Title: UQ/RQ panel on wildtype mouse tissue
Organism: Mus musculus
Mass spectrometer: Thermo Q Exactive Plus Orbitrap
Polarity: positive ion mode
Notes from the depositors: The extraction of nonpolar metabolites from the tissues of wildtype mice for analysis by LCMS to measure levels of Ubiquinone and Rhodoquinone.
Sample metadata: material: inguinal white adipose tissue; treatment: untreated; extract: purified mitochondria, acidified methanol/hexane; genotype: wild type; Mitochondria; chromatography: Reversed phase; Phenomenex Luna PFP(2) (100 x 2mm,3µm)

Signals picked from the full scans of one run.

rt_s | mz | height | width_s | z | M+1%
375 | 852.7 | 4.8e4 | 3 | - | -
375 | 669.6 | 9.7e4 | 6 | 1 | 25
375 | 703.4 | 2.3e4 | 11 | - | -
375 | 667.6 | 1.9e4 | 9 | - | -
375 | 608.6 | 1.6e4 | 9 | - | -
376 | 610.6 | 8.8e4 | 4 | 1 | 44
376 | 636.6 | 3.5e4 | 6 | 1 | 55
376 | 613.6 | 2.9e4 | 8 | - | -
376 | 626.6 | 2.1e4 | 6 | - | -
376 | 704.5 | 2.1e4 | 14 | - | -
376 | 624.6 | 1.6e4 | 7 | 1 | 40
377 | 644.5 | 4.7e4 | 10 | - | -
377 | 654.6 | 3.3e4 | 6 | 1 | 51
377 | 694.6 | 2.5e4 | 6 | - | -
377 | 744.6 | 1.8e4 | 10 | - | -
377 | 734.7 | 1.5e4 | 7 | - | -
377 | 961.7 | 4.1e4 | 22 | 1 | 89
377 | 700.5 | 2.0e4 | 6 | - | -
378 | 820.7 | 6.6e4 | 3 | 1 | 31
379 | 644.5 | 3.8e4 | 3 | - | -
379 | 654.6 | 2.7e4 | 7 | - | -
379 | 650.4 | 1.7e4 | 15 | - | -
380 | 853.7 | 7.8e4 | 2 | - | -
380 | 881.8 | 5.2e4 | 9 | 1 | 58
380 | 762.8 | 1.5e4 | 17 | - | -
380 | 676.5 | 1.5e4 | 10 | - | -
380 | 855.7 | 5.1e4 | 6 | - | -
380 | 849.8 | 4.3e4 | 4 | - | -
380 | 822.8 | 3.8e4 | 5 | 1 | 29
380 | 608.6 | 1.6e4 | 4 | - | -
381 | 825.7 | 8.0e4 | 4 | - | -
381 | 641.6 | 4.9e4 | 3 | - | -
381 | 902.8 | 3.9e4 | 9 | - | -
381 | 717.7 | 2.2e4 | 7 | 1 | 48
382 | 829.7 | 2.1e4 | 10 | 1 | 50
382 | 628.5 | 4.7e4 | 14 | - | -
382 | 672.5 | 3.6e4 | 15 | - | -
382 | 734.7 | 2.4e4 | 9 | - | -
383 | 638.6 | 7.8e4 | 9 | - | -
383 | 612.6 | 7.2e4 | 15 | - | -
383 | 855.7 | 6.4e4 | 6 | 1 | 55
383 | 632.6 | 2.5e4 | 18 | - | -
383 | 659.5 | 1.5e4 | 21 | 1 | 38
383 | 687.5 | 1.4e4 | 20 | - | -
383 | 610.6 | 8.8e4 | 7 | - | -
383 | 826.7 | 8.2e4 | 4 | - | -
383 | 716.6 | 3.1e4 | 36 | - | -
383 | 928.8 | 2.9e4 | 9 | - | -
383 | 760.6 | 2.5e4 | 31 | - | -
383 | 938.7 | 2.2e4 | 3 | - | -
384 | 794.7 | 2.4e4 | 4 | 1 | 80
385 | 700.5 | 1.6e4 | 4 | - | -
385 | 853.7 | 9.9e4 | 5 | - | -
385 | 634.5 | 7.9e4 | 163 | - | -
385 | 766.5 | 4.4e4 | 25 | - | -
385 | 849.8 | 4.4e4 | 4 | - | -
385 | 613.6 | 3.5e4 | 6 | - | -
385 | 647.5 | 1.8e4 | 4 | - | -
385 | 651.4 | 1.5e4 | 17 | - | -
386 | 614.6 | 4.9e4 | 18 | - | -
386 | 644.5 | 4.9e4 | 6 | - | -
386 | 822.8 | 4.8e4 | 8 | 1 | 40
386 | 936.7 | 4.4e4 | 12 | - | -
386 | 686.4 | 4.1e4 | 30 | - | -
386 | 815.7 | 3.4e4 | 7 | 1 | 61
386 | 938.7 | 2.7e4 | 10 | - | -
386 | 619.4 | 2.1e4 | 49 | - | -
386 | 602.6 | 2.0e4 | 6 | - | -
386 | 618.6 | 1.7e4 | 9 | - | -
386 | 977.7 | 1.4e4 | 15 | - | -
387 | 697.7 | 5.7e4 | 6 | 1 | 22
387 | 795.7 | 2.4e4 | 4 | - | -
387 | 608.6 | 1.9e4 | 7 | - | -
388 | 799.7 | 3.1e4 | 7 | 1 | 52
388 | 610.2 | 2.4e4 | 6 | - | -
388 | 704.5 | 2.1e4 | 4 | - | -
388 | 626.6 | 1.6e4 | 12 | - | -
388 | 641.6 | 7.0e4 | 7 | - | -
388 | 951.8 | 4.1e4 | 4 | 1 | 43
388 | 611.6 | 3.9e4 | 14 | - | -
388 | 654.6 | 3.7e4 | 8 | - | -
388 | 731.5 | 1.5e4 | 7 | - | -
390 | 935.7 | 7.2e4 | 13 | - | -
390 | 612.6 | 6.4e4 | 7 | - | -
390 | 672.5 | 3.7e4 | 7 | - | -
390 | 611.6 | 3.6e4 | 4 | - | -
390 | 694.6 | 2.8e4 | 9 | - | -
390 | 628.5 | 4.4e4 | 9 | - | -
390 | 636.6 | 3.4e4 | 15 | 1 | 49
390 | 624.6 | 2.3e4 | 15 | - | -
390 | 760.6 | 2.0e4 | 5 | - | -
390 | 683.6 | 1.9e4 | 14 | - | -
390 | 876.8 | 1.8e4 | 2 | - | -
390 | 738.5 | 1.7e4 | 6 | - | -
390 | 902.8 | 1.6e4 | 4 | - | -
390 | 854.6 | 1.5e4 | 36 | - | -
391 | 702.4 | 5.2e4 | 6 | - | -
391 | 601.5 | 2.2e4 | 14 | - | -
391 | 890.8 | 1.5e4 | 9 | - | -
391 | 642.6 | 1.4e4 | 22 | - | -
